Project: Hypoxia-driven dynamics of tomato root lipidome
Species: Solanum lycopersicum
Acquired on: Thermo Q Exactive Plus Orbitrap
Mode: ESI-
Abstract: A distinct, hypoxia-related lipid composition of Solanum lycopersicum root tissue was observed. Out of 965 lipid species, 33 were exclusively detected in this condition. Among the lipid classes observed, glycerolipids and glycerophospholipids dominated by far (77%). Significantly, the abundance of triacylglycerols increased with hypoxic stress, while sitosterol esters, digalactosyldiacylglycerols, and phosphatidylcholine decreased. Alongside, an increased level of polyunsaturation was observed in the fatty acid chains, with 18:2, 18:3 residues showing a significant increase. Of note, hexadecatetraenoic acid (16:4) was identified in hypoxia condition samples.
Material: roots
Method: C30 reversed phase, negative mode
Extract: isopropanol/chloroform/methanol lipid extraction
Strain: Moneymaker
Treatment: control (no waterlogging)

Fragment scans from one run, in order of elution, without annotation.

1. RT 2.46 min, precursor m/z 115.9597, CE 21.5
mz,intensity
99.9243,100
115.9597,7

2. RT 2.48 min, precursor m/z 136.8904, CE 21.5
mz,intensity
93.0330,16
136.8904,100

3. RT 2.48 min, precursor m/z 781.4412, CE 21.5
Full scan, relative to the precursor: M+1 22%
mz,intensity
199.1292,5
231.7437,5
448.1539,5
781.4399,100

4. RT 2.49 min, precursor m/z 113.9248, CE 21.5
mz,intensity
68.9942,33
69.9975,21
93.0154,1
97.9299,10
113.9249,100

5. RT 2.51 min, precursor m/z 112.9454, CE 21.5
mz,intensity
68.9942,100

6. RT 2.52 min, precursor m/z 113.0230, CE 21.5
mz,intensity
68.9942,100

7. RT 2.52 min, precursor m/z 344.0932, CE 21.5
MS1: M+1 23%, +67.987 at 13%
mz,intensity
53.0320,11
62.9380,10
76.0137,10
99.9245,51
100.9324,23
115.9196,21
144.9224,28
149.9356,26
169.1588,10
193.9253,25
247.2684,11
264.0110,12
280.7508,10
298.0871,11
299.0962,100

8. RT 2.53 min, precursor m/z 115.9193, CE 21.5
mz,intensity
99.9243,10
115.9193,100

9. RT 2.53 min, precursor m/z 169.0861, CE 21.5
mz,intensity
125.0959,100
134.8934,8
157.1388,9
169.0858,31

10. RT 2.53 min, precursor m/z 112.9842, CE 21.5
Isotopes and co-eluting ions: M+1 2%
mz,intensity
68.9942,100
70.5425,2
112.9842,11

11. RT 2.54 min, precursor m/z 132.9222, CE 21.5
mz,intensity
100.9322,6
115.9193,100
116.9197,4
132.9221,21

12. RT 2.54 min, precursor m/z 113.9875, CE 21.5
mz,intensity
68.9942,100
69.9975,92
85.0467,5
97.9241,5
97.9297,28
113.9877,23

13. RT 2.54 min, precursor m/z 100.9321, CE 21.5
mz,intensity
54.9051,1
70.9432,1
100.9321,100

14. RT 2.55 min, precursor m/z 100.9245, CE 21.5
mz,intensity
99.9243,47
100.8946,1
100.9025,1
100.9245,72
100.9321,100

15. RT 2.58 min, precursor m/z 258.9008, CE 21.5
mz,intensity
99.9241,5
200.8581,100
213.9110,3

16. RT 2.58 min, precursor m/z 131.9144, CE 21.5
mz,intensity
70.8359,3
70.8401,6
99.9243,23
100.9319,6
115.9193,100

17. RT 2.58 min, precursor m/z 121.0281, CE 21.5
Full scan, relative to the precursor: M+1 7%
mz,intensity
73.9461,3
94.0284,3
121.0282,100

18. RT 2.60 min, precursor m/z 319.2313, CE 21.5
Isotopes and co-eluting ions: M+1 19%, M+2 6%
mz,intensity
65.0531,1
79.9526,1
79.9567,1
169.8514,1
225.7946,1
232.8961,1
319.2311,100

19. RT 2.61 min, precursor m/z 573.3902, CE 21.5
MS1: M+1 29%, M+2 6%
mz,intensity
57.0423,6
224.0688,2
288.2925,37
513.3690,100

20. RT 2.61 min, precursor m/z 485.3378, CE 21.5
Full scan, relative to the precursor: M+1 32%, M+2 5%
mz,intensity
53.9275,4
196.0373,7
214.0483,3
288.2926,100
485.3378,82

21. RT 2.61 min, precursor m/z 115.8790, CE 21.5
mz,intensity
69.9709,23
69.9751,6
99.9243,100
115.8820,6

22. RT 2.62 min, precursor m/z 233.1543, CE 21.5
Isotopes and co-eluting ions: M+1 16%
mz,intensity
50.9118,2
155.8995,2
169.8413,2
233.1542,100

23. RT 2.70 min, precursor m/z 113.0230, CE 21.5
mz,intensity
68.9942,100

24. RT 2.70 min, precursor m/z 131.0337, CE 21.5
mz,intensity
85.0647,7
87.0435,21
99.9242,100
113.9248,94
131.0332,8

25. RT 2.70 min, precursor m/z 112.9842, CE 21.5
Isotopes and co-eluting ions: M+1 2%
mz,intensity
68.9942,100
69.1881,4
112.9842,11

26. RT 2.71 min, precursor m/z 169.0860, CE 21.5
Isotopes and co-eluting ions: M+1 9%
mz,intensity
71.0489,8
74.9565,10
91.8916,8
114.1351,8
125.0959,100
169.0859,25

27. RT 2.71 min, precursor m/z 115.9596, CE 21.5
mz,intensity
99.9243,100
115.9613,6

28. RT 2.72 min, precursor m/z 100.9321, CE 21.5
mz,intensity
58.0409,1
100.9321,100

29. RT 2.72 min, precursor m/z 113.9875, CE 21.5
mz,intensity
67.9322,4
68.9943,100
68.9974,62
69.0016,35
69.9976,73
97.9298,30
113.9874,11

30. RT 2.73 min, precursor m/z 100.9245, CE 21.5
mz,intensity
57.8993,1
83.9297,1
100.9245,100

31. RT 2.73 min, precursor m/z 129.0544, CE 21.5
mz,intensity
69.4527,11
69.7815,23
69.7856,100
75.1541,9
85.0279,11
97.2649,11
99.9242,36
115.6443,10

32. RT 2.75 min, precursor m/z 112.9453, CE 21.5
mz,intensity
68.9942,100

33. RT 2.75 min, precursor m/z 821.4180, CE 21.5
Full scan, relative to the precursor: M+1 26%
mz,intensity
59.0123,16
101.0592,38
115.0751,100
125.0227,22
129.0905,51
403.1586,14
421.1726,16
635.3268,24
780.6813,14

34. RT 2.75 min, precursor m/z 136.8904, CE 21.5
mz,intensity
70.7104,19
70.7146,8
93.0332,10
103.8299,4
130.2970,5
136.8905,100

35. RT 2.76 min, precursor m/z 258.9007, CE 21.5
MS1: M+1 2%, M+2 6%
mz,intensity
69.9629,5
99.9243,4
200.8581,100
213.9109,2

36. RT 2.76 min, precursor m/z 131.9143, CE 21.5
mz,intensity
99.9243,27
100.9321,6
115.9193,100

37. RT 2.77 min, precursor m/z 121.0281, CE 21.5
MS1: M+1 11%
mz,intensity
51.3624,2
55.0121,2
59.0990,2
69.2049,32
69.2091,20
79.6897,2
97.2652,3
121.0281,100

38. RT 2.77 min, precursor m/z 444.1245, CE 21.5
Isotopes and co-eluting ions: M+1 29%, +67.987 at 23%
mz,intensity
94.9340,7
99.9243,58
100.9253,7
100.9321,22
115.9193,29
144.9222,42
267.9971,8
310.2886,8
399.1257,100

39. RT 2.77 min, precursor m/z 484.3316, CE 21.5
mz,intensity
196.0372,11
287.2862,90
288.2915,7
484.3314,100

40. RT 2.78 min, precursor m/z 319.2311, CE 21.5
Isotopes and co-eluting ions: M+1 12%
mz,intensity
71.0070,1
73.9147,1
79.9566,1
80.0305,1
167.9775,1
319.2310,100

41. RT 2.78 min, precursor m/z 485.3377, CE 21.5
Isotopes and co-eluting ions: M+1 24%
mz,intensity
53.9275,5
68.9756,8
196.0370,7
214.0482,2
288.2925,100
485.3377,86

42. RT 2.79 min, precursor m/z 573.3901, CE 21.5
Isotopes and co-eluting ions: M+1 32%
mz,intensity
57.0423,6
224.0691,2
288.2923,29
513.3688,100

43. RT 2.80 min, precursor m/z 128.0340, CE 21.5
mz,intensity
71.1374,47
71.1430,94
71.1466,60
79.1685,30
128.0341,100

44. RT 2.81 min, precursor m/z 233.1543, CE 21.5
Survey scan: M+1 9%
mz,intensity
70.3824,11
70.3855,2
97.2664,2
113.7472,2
121.2412,1
166.4640,2
177.9274,2
188.9415,3
233.1542,100

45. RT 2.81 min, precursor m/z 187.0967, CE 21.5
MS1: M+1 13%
mz,intensity
65.9577,4
70.9653,20
96.8992,4
97.9300,8
98.9374,15
99.9241,14
113.9249,42
115.9192,4
116.9271,5
125.0958,42
142.9274,10
158.8917,6
187.0968,100

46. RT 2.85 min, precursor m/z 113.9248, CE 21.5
mz,intensity
68.9942,25
69.9976,23
71.0306,5
97.9298,11
113.9248,100

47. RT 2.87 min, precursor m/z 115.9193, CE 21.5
mz,intensity
99.9243,11
115.9193,100

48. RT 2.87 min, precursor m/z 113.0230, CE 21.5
mz,intensity
68.9942,100

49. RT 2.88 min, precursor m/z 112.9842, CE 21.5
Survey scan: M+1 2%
mz,intensity
68.9942,100
69.1880,3
112.9842,10

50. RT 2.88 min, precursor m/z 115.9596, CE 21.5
mz,intensity
99.9243,100

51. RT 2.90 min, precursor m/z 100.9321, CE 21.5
mz,intensity
83.9294,1
100.9321,100
